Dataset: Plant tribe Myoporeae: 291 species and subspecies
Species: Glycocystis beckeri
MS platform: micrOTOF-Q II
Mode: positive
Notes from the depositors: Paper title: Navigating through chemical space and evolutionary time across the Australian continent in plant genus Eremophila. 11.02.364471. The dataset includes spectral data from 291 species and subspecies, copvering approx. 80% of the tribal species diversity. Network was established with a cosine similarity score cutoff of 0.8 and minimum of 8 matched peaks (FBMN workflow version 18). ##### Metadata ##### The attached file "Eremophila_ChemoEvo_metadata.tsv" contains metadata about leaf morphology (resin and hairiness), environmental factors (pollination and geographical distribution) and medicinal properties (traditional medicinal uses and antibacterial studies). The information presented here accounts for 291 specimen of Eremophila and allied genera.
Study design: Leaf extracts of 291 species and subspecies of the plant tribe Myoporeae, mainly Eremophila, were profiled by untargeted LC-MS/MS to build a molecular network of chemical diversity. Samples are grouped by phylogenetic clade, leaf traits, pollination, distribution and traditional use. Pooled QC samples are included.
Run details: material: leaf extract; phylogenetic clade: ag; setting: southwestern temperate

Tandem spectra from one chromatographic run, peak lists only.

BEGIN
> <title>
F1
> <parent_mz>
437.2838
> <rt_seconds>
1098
m/z (Th);intensity
179.0704;100
105.0340;55
401.2668;32
297.2421;19
180.0718;14
106.0351;10
223.2009;9
298.2421;9
402.2651;8
123.1236;7
111.0802;6
135.1135;5
121.1108;5
81.0714;4
197.1294;4
123.0476;4
163.1388;4
67.0516;4
437.2900;4
205.1939;4
77.0380;3
109.1091;3
125.1327;3
END

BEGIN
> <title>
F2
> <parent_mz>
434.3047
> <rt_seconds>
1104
m/z (Th);intensity
117.0548;100
339.2534;42
340.2540;11
297.2429;11
205.1975;7
223.2088;6
123.1153;6
374.3064;5
135.1156;5
121.0994;5
298.2416;4
118.0578;4
97.0671;4
177.0557;4
81.0680;3
179.0748;3
108.1087;3
149.1373;3
341.2957;2
171.0678;2
96.0865;2
121.0680;2
135.0678;2
END

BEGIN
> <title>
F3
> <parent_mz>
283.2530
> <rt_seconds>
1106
m/z (Th);intensity
69.0693;100
83.0843;91
95.0846;81
97.1012;70
71.0854;65
97.0638;47
135.1196;46
107.0853;44
121.1031;43
81.0690;40
79.0529;36
93.0698;36
109.1006;34
149.1323;33
85.1012;32
111.1156;28
67.0543;25
111.0822;25
125.0974;23
163.1485;17
177.1646;13
153.1243;13
123.1159;12
167.1463;12
98.1062;11
73.0702;10
139.1126;9
122.1042;9
99.0804;9
83.0498;9
91.0536;8
85.0660;8
125.1319;7
71.0500;7
108.0851;7
247.2425;6
END

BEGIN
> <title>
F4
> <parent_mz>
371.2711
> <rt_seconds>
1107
m/z (Th);intensity
311.2565;100
129.0546;58
312.2598;34
83.0852;29
117.0555;25
73.0282;25
97.0994;24
69.0709;22
121.1028;19
237.2199;16
81.0711;16
255.2361;16
135.1143;15
67.0549;14
109.1011;13
111.1172;13
95.0840;11
71.0827;11
79.0525;10
163.1459;9
97.0634;9
107.0832;8
313.2590;8
219.2112;8
93.0698;7
262.2826;6
96.0895;6
123.1098;6
256.2357;6
353.3293;5
85.1005;5
137.1312;5
111.0772;5
125.0981;5
130.0565;5
139.1124;5
END

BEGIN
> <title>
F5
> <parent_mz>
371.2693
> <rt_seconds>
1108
m/z (Th);intensity
311.2561;100
129.0553;71
83.0849;41
97.1020;29
73.0284;23
117.0536;22
69.0696;22
255.2275;21
121.1024;20
135.1182;19
81.0686;19
312.2593;17
95.0837;15
109.1021;14
237.2210;13
71.0881;13
123.1143;10
97.0680;10
111.1141;9
256.2308;8
85.0995;8
219.2201;7
85.0619;7
261.2601;7
111.0811;6
93.0729;6
149.1319;6
125.0965;5
130.0598;5
107.0836;4
67.0561;4
238.2306;4
119.0925;4
139.1610;4
136.1187;4
112.1242;4
END

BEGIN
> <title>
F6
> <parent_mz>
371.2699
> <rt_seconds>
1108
m/z (Th);intensity
311.2567;100
129.0542;58
117.0542;30
83.0854;28
73.0289;24
121.1008;22
97.1025;22
95.0842;19
69.0699;18
111.1144;14
312.2695;14
255.2306;13
135.1144;12
237.2150;11
71.0847;11
81.0687;10
107.0846;9
109.1037;8
219.2051;8
97.0654;7
85.1019;7
353.2982;6
111.0790;6
139.1122;5
103.0347;5
125.0948;5
84.0905;5
98.0836;5
149.1336;5
163.1499;4
67.0525;4
93.0736;4
79.0506;4
123.1200;4
137.1279;4
256.2358;4
END

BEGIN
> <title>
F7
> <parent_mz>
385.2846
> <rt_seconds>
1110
m/z (Th);intensity
129.0549;100
325.2741;60
83.0861;46
81.0685;45
121.1009;42
69.0692;38
97.1010;37
95.0867;32
135.1157;25
107.0855;25
233.2256;23
251.2329;22
149.1321;21
111.1188;19
97.0644;19
71.0856;18
326.2846;17
67.0534;17
385.2858;17
109.1013;15
85.1025;15
93.0676;13
151.1491;12
111.0798;11
73.0293;10
84.0905;9
79.0518;8
163.1490;8
137.1307;8
117.0552;7
139.1132;7
234.2349;7
125.0984;6
96.0910;6
164.1571;6
67.0882;6
END

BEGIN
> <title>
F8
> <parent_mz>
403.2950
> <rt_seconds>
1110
m/z (Th);intensity
251.2385;100
233.2256;96
121.1011;61
325.2698;60
95.0853;49
135.1145;49
81.0703;42
237.2173;30
219.2096;28
149.1329;27
97.0639;26
111.1180;25
137.1312;23
97.1002;22
83.0852;22
234.2329;21
109.1003;18
123.1192;18
255.2301;18
111.0783;18
139.1124;16
69.0695;14
93.0716;14
125.1003;14
252.2370;13
311.2554;13
151.1492;13
107.0825;11
129.0171;11
326.2764;10
343.2849;10
163.1531;10
71.0821;9
157.0176;9
125.1282;9
129.0585;9
END

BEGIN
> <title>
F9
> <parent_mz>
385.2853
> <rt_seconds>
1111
m/z (Th);intensity
129.0546;100
325.2722;77
135.1169;43
121.1017;41
97.1016;41
83.0871;40
69.0700;39
95.0866;37
81.0703;29
251.2348;26
233.2265;24
326.2758;24
111.1167;21
107.0856;21
85.0993;21
97.0634;20
123.1174;18
93.0698;17
109.1023;17
163.1478;17
149.1297;15
111.0798;15
67.0544;14
137.1344;11
385.2896;10
130.0601;9
96.0864;8
73.0268;8
79.0538;7
108.0872;7
125.0959;7
269.2465;7
151.1534;6
139.1112;5
234.2318;5
71.0869;5
END

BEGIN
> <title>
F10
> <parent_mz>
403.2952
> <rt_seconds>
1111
m/z (Th);intensity
251.2359;100
233.2252;65
121.0998;59
135.1161;56
325.2754;52
149.1310;32
95.0865;28
81.0699;27
234.2264;26
83.0843;26
129.0177;23
326.2701;21
97.0642;20
97.1026;19
151.1490;17
71.0855;17
139.1143;16
137.1325;15
163.1490;15
85.1008;15
111.1195;14
237.2260;14
252.2411;14
69.0708;13
123.1168;12
109.1039;12
177.1636;11
269.2492;11
107.0869;10
93.0696;10
153.1245;8
125.0949;8
67.0524;8
111.0786;8
219.2087;7
185.0753;7
END

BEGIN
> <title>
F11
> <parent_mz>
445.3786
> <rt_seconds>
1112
m/z (Th);intensity
155.1431;100
81.0702;47
137.1328;34
95.0852;25
237.2173;22
99.0787;20
173.1509;18
85.0640;18
156.1447;15
69.0680;14
255.2285;13
135.1152;11
219.2085;11
107.0869;10
83.0864;10
149.1308;8
109.1013;6
82.0740;6
111.1150;5
71.0840;5
136.1192;5
153.1227;5
167.1441;5
139.1132;5
121.0998;4
125.1319;4
101.0955;4
199.1819;4
END

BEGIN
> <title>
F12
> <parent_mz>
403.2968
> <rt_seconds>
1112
m/z (Th);intensity
233.2251;100
251.2377;65
121.1001;65
135.1180;54
325.2706;44
149.1350;25
111.0851;24
83.0845;23
151.1469;21
93.0683;19
81.0702;17
69.0705;17
252.2394;16
234.2288;16
109.1050;15
123.1179;14
95.0862;14
107.0856;14
185.0791;14
237.2143;14
111.1159;14
97.1009;13
85.1035;12
269.2456;12
97.0633;12
326.2741;12
79.0528;11
137.1329;11
71.0866;11
177.1617;11
163.1489;10
385.2968;8
153.1242;8
122.1312;8
67.0529;7
191.1861;7
END
